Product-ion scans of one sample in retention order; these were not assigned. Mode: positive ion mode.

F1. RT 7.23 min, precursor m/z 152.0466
111.020 <100>, 88.004 <37>, 112.018 <31>, 97.009 <20>, 89.002 <11>
115.964 <9>, 100.014 <7>, 98.007 <6>, 133.974 <6>, 138.980 <5>
78.999 <5>, 120.025 <3>, 117.959 <2>, 87.004 <2>, 110.020 <2>
69.993 <2>, 135.970 <2>, 139.988 <2>

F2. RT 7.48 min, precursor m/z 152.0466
111.020 <100>, 88.004 <49>, 112.018 <27>, 97.009 <24>, 89.002 <14>
115.964 <11>, 100.014 <8>, 138.980 <7>, 98.007 <6>, 133.974 <6>
78.999 <5>, 117.959 <3>, 120.025 <2>, 135.970 <2>, 140.975 <2>
69.993 <2>, 87.004 <2>, 139.988 <2>

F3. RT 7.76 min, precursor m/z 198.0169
115.964 <100>, 133.974 <62>, 156.990 <62>, 91.054 <49>, 74.937 <7>
151.039 <6>, 158.154 <5>, 81.070 <5>, 95.085 <4>, 179.069 <4>
74.096 <3>, 135.117 <3>, 69.070 <3>, 181.101 <3>, 97.064 <3>
73.028 <3>, 125.059 <3>, 109.101 <3>

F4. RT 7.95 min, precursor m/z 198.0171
115.964 <100>, 156.990 <63>, 133.975 <59>, 91.054 <44>, 74.937 <9>
151.039 <6>, 95.085 <4>, 83.085 <4>, 81.070 <3>, 158.154 <3>
97.065 <3>, 181.101 <3>, 179.070 <3>, 95.049 <2>, 74.096 <2>
125.060 <2>, 69.070 <2>, 179.107 <2>

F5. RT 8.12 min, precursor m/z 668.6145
311.294 <100>, 283.263 <93>, 312.298 <38>, 284.266 <11>, 85.101 <4>
311.330 <4>, 297.277 <4>, 580.656 <3>, 319.334 <3>, 393.062 <3>
279.091 <3>, 173.948 <3>, 167.884 <3>

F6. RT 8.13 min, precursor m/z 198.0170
115.964 <100>, 156.990 <59>, 133.974 <53>, 91.054 <42>, 74.937 <7>
151.039 <6>, 74.097 <3>, 158.154 <3>, 83.086 <3>, 179.071 <3>
95.086 <3>, 92.948 <3>, 97.065 <3>, 81.070 <3>, 121.101 <2>
97.101 <2>, 93.070 <2>, 73.029 <2>

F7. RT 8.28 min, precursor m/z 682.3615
637.305 <100>, 581.242 <92>, 525.179 <39>, 638.313 <35>, 337.022 <33>
393.086 <27>, 582.246 <19>, 311.292 <8>, 469.113 <8>, 57.070 <6>
338.026 <5>, 297.277 <5>, 216.023 <5>, 496.692 <5>, 480.881 <5>
105.005 <5>, 147.116 <5>, 615.420 <5>

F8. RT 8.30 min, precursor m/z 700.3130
659.286 <100>, 660.288 <21>, 700.312 <17>

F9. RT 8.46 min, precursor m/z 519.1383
299.061 <100>, 167.055 <41>, 91.057 <23>, 344.976 <16>, 300.062 <15>
415.036 <12>, 149.045 <11>, 114.073 <11>, 281.050 <10>, 239.095 <10>
359.028 <9>, 283.030 <7>, 190.071 <7>, 322.077 <7>, 225.042 <6>
73.047 <6>, 223.063 <5>, 367.992 <4>

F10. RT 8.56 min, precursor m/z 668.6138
311.294 <100>, 283.263 <88>, 312.297 <29>, 668.618 <22>, 284.266 <9>
70.062 <5>, 57.070 <5>, 313.301 <3>, 71.086 <3>, 97.101 <2>
67.054 <2>, 85.101 <2>, 636.394 <2>, 95.085 <1>, 572.118 <1>
362.000 <1>, 269.730 <1>, 260.295 <1>

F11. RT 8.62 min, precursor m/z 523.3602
523.360 <100>, 211.094 <2>, 270.315 <1>, 71.085 <1>, 481.293 <1>
445.067 <1>, 184.072 <1>, 135.019 <1>, 291.279 <1>, 147.030 <1>
400.081 <1>

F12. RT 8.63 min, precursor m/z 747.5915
747.591 <100>, 481.330 <7>, 407.294 <5>, 480.335 <1>, 463.322 <1>
419.933 <1>, 376.807 <1>, 147.144 <1>, 542.208 <1>, 280.297 <1>
90.021 <1>

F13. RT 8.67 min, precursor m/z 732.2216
184.073 <100>, 355.069 <45>, 299.062 <26>, 223.064 <21>, 91.057 <20>
359.030 <11>, 429.087 <10>, 371.096 <7>, 225.044 <6>, 337.014 <5>
114.073 <5>, 73.047 <5>, 585.457 <5>, 103.908 <4>

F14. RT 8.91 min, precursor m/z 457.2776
457.276 <100>, 451.956 <2>, 115.075 <2>, 401.946 <2>, 204.981 <1>
403.956 <1>

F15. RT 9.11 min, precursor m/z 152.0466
111.020 <100>, 112.018 <28>, 88.004 <28>, 89.002 <8>, 115.964 <6>
97.009 <5>, 100.014 <5>, 78.999 <3>, 138.980 <3>, 133.974 <3>
117.959 <2>, 98.007 <2>, 69.993 <2>, 139.988 <1>

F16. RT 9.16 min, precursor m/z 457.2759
457.277 <100>, 447.366 <2>, 223.850 <2>, 106.023 <2>, 165.987 <2>
109.101 <2>, 127.889 <2>

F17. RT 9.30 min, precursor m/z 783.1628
783.162 <100>, 184.073 <58>, 91.057 <10>, 286.008 <7>, 560.305 <7>
86.096 <6>, 400.922 <6>, 167.054 <5>, 417.284 <5>, 357.063 <5>
66.013 <5>, 471.525 <5>, 270.116 <5>

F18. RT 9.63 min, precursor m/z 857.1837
857.183 <100>, 91.057 <15>, 223.064 <10>, 357.067 <9>, 361.025 <9>
301.058 <9>, 299.061 <8>, 114.073 <7>, 358.070 <7>, 225.062 <6>
355.070 <6>, 302.060 <6>, 300.062 <5>, 225.042 <5>, 224.064 <5>
356.071 <5>, 360.029 <4>, 287.008 <3>

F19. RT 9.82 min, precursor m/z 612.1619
299.061 <100>, 355.069 <58>, 223.063 <48>, 225.043 <37>, 91.057 <22>
285.009 <20>, 297.082 <15>, 300.061 <12>, 281.050 <11>, 356.069 <11>
114.073 <9>, 373.080 <7>, 73.047 <6>, 322.076 <5>, 227.022 <5>
371.101 <5>, 283.029 <4>, 224.064 <4>

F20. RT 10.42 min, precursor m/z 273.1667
273.167 <100>, 111.091 <2>, 231.136 <2>, 230.140 <2>, 71.014 <2>
254.211 <2>, 150.102 <1>, 97.076 <1>, 189.113 <1>, 190.108 <1>
163.098 <1>, 109.076 <1>, 70.065 <1>, 149.082 <1>, 95.060 <1>
136.087 <1>, 151.098 <1>, 134.072 <1>

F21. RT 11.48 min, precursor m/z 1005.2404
1005.240 <100>, 91.057 <2>, 357.068 <2>, 301.059 <1>, 361.028 <1>
355.069 <1>, 299.063 <1>, 114.073 <1>, 362.028 <1>, 300.062 <1>
358.068 <1>, 287.007 <1>, 356.070 <1>

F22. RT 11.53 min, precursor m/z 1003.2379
1003.242 <100>, 91.057 <13>, 355.070 <8>, 357.066 <7>, 301.058 <7>
356.069 <6>, 299.060 <6>, 287.007 <5>, 114.073 <5>, 361.024 <5>
285.009 <5>, 358.067 <5>, 359.028 <4>, 167.055 <4>, 286.010 <4>
300.062 <3>, 73.047 <3>, 302.062 <3>

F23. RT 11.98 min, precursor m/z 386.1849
358.190 <100>, 359.194 <15>, 386.184 <9>, 87.044 <4>, 345.198 <2>
73.028 <1>, 64.978 <1>

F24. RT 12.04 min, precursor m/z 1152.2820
1152.278 <100>, 184.889 <3>, 715.117 <2>, 1107.987 <2>, 1026.294 <2>
359.026 <2>, 1060.387 <2>, 303.093 <2>, 655.208 <2>, 378.240 <2>
386.812 <2>, 750.801 <2>, 343.751 <1>, 300.063 <1>, 461.750 <1>
95.074 <1>, 330.912 <1>

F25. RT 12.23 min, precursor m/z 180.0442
56.965 <100>, 116.972 <99>, 139.988 <77>, 113.964 <52>, 97.991 <49>
111.968 <33>, 116.002 <28>, 131.974 <26>, 154.990 <16>, 129.979 <14>
72.937 <12>, 139.018 <12>, 157.974 <11>, 139.964 <8>, 98.961 <7>
152.995 <7>, 148.962 <5>, 70.942 <5>

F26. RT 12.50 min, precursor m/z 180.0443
111.968 <100>, 129.979 <61>, 116.972 <44>, 157.974 <43>, 56.965 <41>
113.964 <32>, 139.988 <28>, 139.963 <27>, 131.974 <23>, 116.002 <18>
152.995 <18>, 97.991 <17>, 70.942 <17>, 88.952 <11>, 157.992 <8>
154.990 <7>, 72.937 <7>, 147.044 <6>

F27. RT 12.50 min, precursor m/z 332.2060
149.059 <100>, 253.880 <32>, 264.872 <28>, 286.879 <26>, 268.869 <23>
246.884 <23>, 282.883 <18>, 308.898 <17>, 228.872 <14>, 267.872 <13>
281.874 <11>, 105.033 <10>, 309.871 <9>, 113.059 <8>, 236.877 <7>
226.894 <7>, 219.874 <7>, 285.885 <7>

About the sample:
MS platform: Q Exactive
Run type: blank
Method: C18 positive ESI Q Exactive Plus
Study: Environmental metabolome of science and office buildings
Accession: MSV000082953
